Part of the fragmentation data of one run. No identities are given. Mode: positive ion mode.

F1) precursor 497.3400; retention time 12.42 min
mass=478.422, height=100; mass=479.377, height=82; mass=184.071, height=52; mass=185.068, height=8

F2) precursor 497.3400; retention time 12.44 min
mass=478.378, height=100; mass=479.351, height=61; mass=184.085, height=49; mass=185.075, height=5

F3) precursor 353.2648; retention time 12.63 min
mass=335.371, height=100; mass=293.092, height=91; mass=323.166, height=58; mass=309.233, height=51; mass=307.378, height=41; mass=321.281, height=40; mass=294.319, height=38; mass=319.319, height=38; mass=325.171, height=37; mass=320.296, height=32; mass=281.351, height=26; mass=310.263, height=23; mass=267.278, height=22; mass=311.339, height=20; mass=334.398, height=19; mass=280.312, height=18; mass=277.286, height=15; mass=296.327, height=14

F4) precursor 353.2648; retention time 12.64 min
mass=335.413, height=100; mass=323.023, height=78; mass=309.308, height=56; mass=325.303, height=51; mass=293.197, height=45; mass=279.329, height=27; mass=311.213, height=24; mass=310.346, height=13; mass=351.389, height=13; mass=338.265, height=12; mass=228.125, height=11; mass=333.325, height=11; mass=299.219, height=11; mass=334.380, height=11; mass=136.182, height=11; mass=331.002, height=10; mass=295.324, height=9; mass=324.287, height=9

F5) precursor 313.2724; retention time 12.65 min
mass=257.317, height=100; mass=239.265, height=39; mass=95.127, height=39; mass=109.090, height=35; mass=123.121, height=27; mass=137.142, height=16; mass=97.125, height=13; mass=281.299, height=10; mass=151.140, height=8; mass=111.147, height=7; mass=165.151, height=6; mass=103.115, height=6

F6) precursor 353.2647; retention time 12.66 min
mass=323.002, height=100; mass=321.387, height=87; mass=293.114, height=60; mass=320.311, height=40; mass=279.214, height=37; mass=295.337, height=34; mass=325.261, height=32; mass=175.159, height=26; mass=309.199, height=24; mass=311.232, height=24; mass=297.337, height=21; mass=203.797, height=20; mass=291.327, height=19; mass=211.177, height=19; mass=261.291, height=18; mass=281.194, height=18; mass=294.302, height=17; mass=150.112, height=17

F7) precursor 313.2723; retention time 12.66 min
mass=257.293, height=100; mass=239.279, height=44; mass=95.128, height=39; mass=123.137, height=25; mass=137.103, height=17; mass=97.118, height=12; mass=281.276, height=10; mass=151.164, height=10; mass=221.274, height=9; mass=111.145, height=7; mass=125.140, height=7; mass=165.176, height=7; mass=103.125, height=5; mass=139.129, height=4

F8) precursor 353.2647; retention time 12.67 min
mass=322.986, height=100; mass=293.007, height=86; mass=295.359, height=57; mass=307.227, height=51; mass=338.132, height=43; mass=325.107, height=41; mass=308.318, height=38; mass=311.229, height=29; mass=309.350, height=26; mass=353.263, height=22; mass=297.307, height=21; mass=349.408, height=20; mass=296.346, height=19; mass=267.279, height=17; mass=283.251, height=16; mass=123.157, height=16; mass=326.251, height=16; mass=191.217, height=16

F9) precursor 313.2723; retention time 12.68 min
mass=257.309, height=100; mass=239.264, height=40; mass=95.099, height=37; mass=109.129, height=34; mass=123.135, height=27; mass=137.135, height=14; mass=97.116, height=11; mass=281.338, height=11; mass=221.270, height=8; mass=151.129, height=7; mass=111.144, height=7; mass=125.129, height=7; mass=103.082, height=5

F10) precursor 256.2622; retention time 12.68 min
mass=88.125, height=100; mass=102.122, height=94; mass=116.121, height=45; mass=130.175, height=18; mass=200.179, height=18; mass=158.182, height=17; mass=186.171, height=16; mass=172.149, height=13; mass=97.127, height=12; mass=214.189, height=10; mass=100.121, height=8; mass=135.151, height=7; mass=226.110, height=7; mass=237.951, height=6; mass=93.086, height=5; mass=74.086, height=5; mass=225.196, height=5; mass=241.199, height=5

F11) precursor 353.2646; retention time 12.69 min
mass=335.403, height=100; mass=321.370, height=69; mass=325.095, height=63; mass=292.975, height=62; mass=308.361, height=54; mass=309.237, height=48; mass=323.138, height=46; mass=307.310, height=44; mass=311.143, height=37; mass=295.312, height=35; mass=338.402, height=29; mass=324.071, height=27; mass=351.238, height=20; mass=279.330, height=18; mass=216.172, height=16; mass=270.241, height=15; mass=350.368, height=15; mass=145.145, height=13

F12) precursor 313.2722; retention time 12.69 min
mass=239.260, height=100; mass=95.100, height=91; mass=109.132, height=80; mass=123.134, height=65; mass=137.137, height=36; mass=281.239, height=26; mass=97.121, height=25; mass=151.134, height=20; mass=221.206, height=20; mass=165.145, height=15; mass=111.096, height=14; mass=103.117, height=12; mass=117.154, height=8; mass=187.222, height=8; mass=173.127, height=7; mass=139.120, height=7; mass=201.191, height=5; mass=219.281, height=5

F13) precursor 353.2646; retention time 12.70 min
mass=335.198, height=100; mass=323.134, height=58; mass=293.055, height=37; mass=310.231, height=33; mass=307.276, height=24; mass=311.286, height=23; mass=322.244, height=21; mass=241.117, height=20; mass=325.056, height=18; mass=295.221, height=18; mass=336.156, height=17; mass=280.328, height=16; mass=294.071, height=12; mass=242.291, height=12; mass=321.400, height=12; mass=306.673, height=11; mass=292.117, height=10; mass=163.101, height=10

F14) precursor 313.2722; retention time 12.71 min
mass=239.296, height=100; mass=137.164, height=34; mass=151.190, height=17; mass=165.174, height=13; mass=187.214, height=11; mass=201.190, height=5; mass=173.152, height=5; mass=135.171, height=4

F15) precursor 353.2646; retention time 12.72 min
mass=323.244, height=100; mass=325.227, height=82; mass=335.345, height=74; mass=309.253, height=59; mass=308.252, height=54; mass=293.146, height=48; mass=321.379, height=48; mass=310.315, height=42; mass=307.298, height=32; mass=320.363, height=30; mass=297.235, height=30; mass=281.865, height=27; mass=294.135, height=23; mass=295.349, height=22; mass=324.189, height=21; mass=338.377, height=21; mass=343.425, height=21; mass=333.337, height=20

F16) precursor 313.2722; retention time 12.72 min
mass=257.271, height=100; mass=239.272, height=44; mass=95.116, height=38; mass=109.132, height=35; mass=123.123, height=28; mass=137.119, height=17; mass=281.334, height=13; mass=151.175, height=9; mass=221.253, height=9; mass=111.148, height=8; mass=125.152, height=7; mass=165.205, height=6; mass=103.097, height=5

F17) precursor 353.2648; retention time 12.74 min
mass=293.073, height=100; mass=322.852, height=75; mass=307.297, height=68; mass=335.390, height=57; mass=309.268, height=51; mass=306.279, height=42; mass=325.132, height=25; mass=311.283, height=22; mass=310.359, height=20; mass=297.330, height=20; mass=295.290, height=20; mass=215.871, height=13; mass=261.297, height=12; mass=324.209, height=11; mass=267.284, height=10; mass=312.306, height=10; mass=175.145, height=10; mass=305.353, height=10

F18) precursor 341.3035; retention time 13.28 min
mass=285.355, height=100; mass=267.300, height=24; mass=109.113, height=24; mass=123.112, height=20; mass=111.139, height=16; mass=137.145, height=13; mass=249.285, height=9; mass=309.232, height=8; mass=151.115, height=7; mass=215.187, height=4; mass=165.166, height=4

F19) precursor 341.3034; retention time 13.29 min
mass=285.351, height=100; mass=109.140, height=25; mass=123.120, height=21; mass=111.146, height=14; mass=137.152, height=14; mass=151.155, height=7; mass=309.382, height=6; mass=125.130, height=4; mass=165.183, height=4

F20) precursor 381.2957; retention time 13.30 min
mass=363.322, height=100; mass=283.348, height=93; mass=335.300, height=87; mass=336.386, height=76; mass=321.376, height=75; mass=325.301, height=48; mass=189.208, height=45; mass=349.343, height=44; mass=324.200, height=38; mass=372.328, height=37; mass=269.176, height=33; mass=350.312, height=31; mass=309.346, height=28; mass=316.367, height=27; mass=187.166, height=27; mass=322.184, height=25; mass=348.395, height=22; mass=161.170, height=21

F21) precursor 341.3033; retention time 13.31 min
mass=285.326, height=100; mass=267.324, height=25; mass=109.094, height=24; mass=123.120, height=23; mass=111.141, height=15; mass=137.142, height=13; mass=249.298, height=11; mass=151.155, height=7; mass=309.290, height=5; mass=215.166, height=4; mass=165.155, height=4; mass=193.150, height=4

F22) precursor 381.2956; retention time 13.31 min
mass=283.042, height=100; mass=363.328, height=79; mass=336.235, height=63; mass=349.347, height=60; mass=321.227, height=54; mass=335.349, height=52; mass=307.242, height=34; mass=269.067, height=29; mass=291.191, height=27; mass=337.237, height=23; mass=285.217, height=20; mass=353.269, height=20; mass=301.319, height=17; mass=209.171, height=16; mass=371.392, height=16; mass=210.031, height=15; mass=308.683, height=14; mass=351.177, height=14

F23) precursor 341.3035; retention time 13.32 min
mass=285.340, height=100; mass=109.114, height=28; mass=267.326, height=26; mass=123.142, height=22; mass=111.152, height=18; mass=137.141, height=14; mass=249.297, height=10; mass=151.162, height=9; mass=125.163, height=6; mass=215.206, height=5; mass=309.329, height=5; mass=165.196, height=5; mass=187.126, height=4; mass=193.195, height=4

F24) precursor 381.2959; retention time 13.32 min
mass=336.391, height=100; mass=321.322, height=75; mass=363.425, height=65; mass=335.317, height=52; mass=349.222, height=50; mass=283.286, height=41; mass=325.146, height=39; mass=299.239, height=27; mass=309.331, height=23; mass=381.292, height=20; mass=372.312, height=16; mass=362.444, height=16; mass=269.228, height=14; mass=375.410, height=14; mass=187.121, height=13; mass=130.161, height=13; mass=345.393, height=13; mass=306.349, height=11

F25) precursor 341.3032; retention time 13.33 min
mass=123.154, height=100; mass=111.116, height=74; mass=137.159, height=51; mass=151.149, height=31; mass=201.166, height=14; mass=153.171, height=14; mass=193.150, height=14; mass=103.128, height=13; mass=187.149, height=12; mass=323.321, height=11; mass=229.265, height=11; mass=135.152, height=10; mass=117.119, height=9; mass=277.345, height=6; mass=159.144, height=6; mass=163.191, height=6; mass=209.255, height=6; mass=191.235, height=6

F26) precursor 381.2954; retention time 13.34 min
mass=336.236, height=100; mass=337.249, height=37; mass=210.131, height=35; mass=255.139, height=32; mass=166.980, height=29; mass=371.340, height=27; mass=323.245, height=26; mass=269.181, height=25; mass=351.372, height=25; mass=325.727, height=25; mass=225.114, height=24; mass=353.299, height=23; mass=330.245, height=22; mass=305.364, height=19; mass=285.138, height=18; mass=322.358, height=16; mass=334.359, height=16; mass=372.278, height=14

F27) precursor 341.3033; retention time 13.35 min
mass=267.300, height=100; mass=109.111, height=97; mass=123.111, height=83; mass=111.130, height=63; mass=137.127, height=49; mass=151.142, height=30; mass=125.121, height=22; mass=201.116, height=15; mass=187.115, height=15; mass=215.167, height=15; mass=165.113, height=14; mass=193.190, height=13; mass=309.380, height=13; mass=229.171, height=11; mass=179.221, height=11; mass=135.146, height=10; mass=103.089, height=10; mass=177.148, height=9

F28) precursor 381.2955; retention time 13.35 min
mass=363.393, height=100; mass=349.341, height=72; mass=321.113, height=54; mass=335.228, height=53; mass=307.354, height=41; mass=233.177, height=35; mass=364.270, height=31; mass=311.222, height=31; mass=319.256, height=23; mass=209.172, height=22; mass=167.056, height=22; mass=280.272, height=21; mass=353.282, height=20; mass=338.378, height=19; mass=149.135, height=18; mass=337.318, height=18; mass=175.150, height=15; mass=293.329, height=15

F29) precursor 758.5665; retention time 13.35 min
mass=496.349, height=100; mass=502.339, height=78; mass=478.375, height=43; mass=497.360, height=31; mass=575.546, height=26; mass=503.331, height=25; mass=520.341, height=17; mass=479.387, height=12; mass=576.542, height=10; mass=521.312, height=7; mass=504.356, height=6; mass=498.367, height=5

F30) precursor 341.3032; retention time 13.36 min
mass=285.355, height=100; mass=123.155, height=23; mass=137.155, height=16; mass=151.171, height=7; mass=125.165, height=5; mass=201.192, height=5; mass=165.154, height=5

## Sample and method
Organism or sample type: Homo sapiens
Mass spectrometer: LTQ Orbitrap Velos (Thermo Scientific)
Preparation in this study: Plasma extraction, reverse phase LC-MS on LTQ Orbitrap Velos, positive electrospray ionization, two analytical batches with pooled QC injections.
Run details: material: maternal plasma
Project: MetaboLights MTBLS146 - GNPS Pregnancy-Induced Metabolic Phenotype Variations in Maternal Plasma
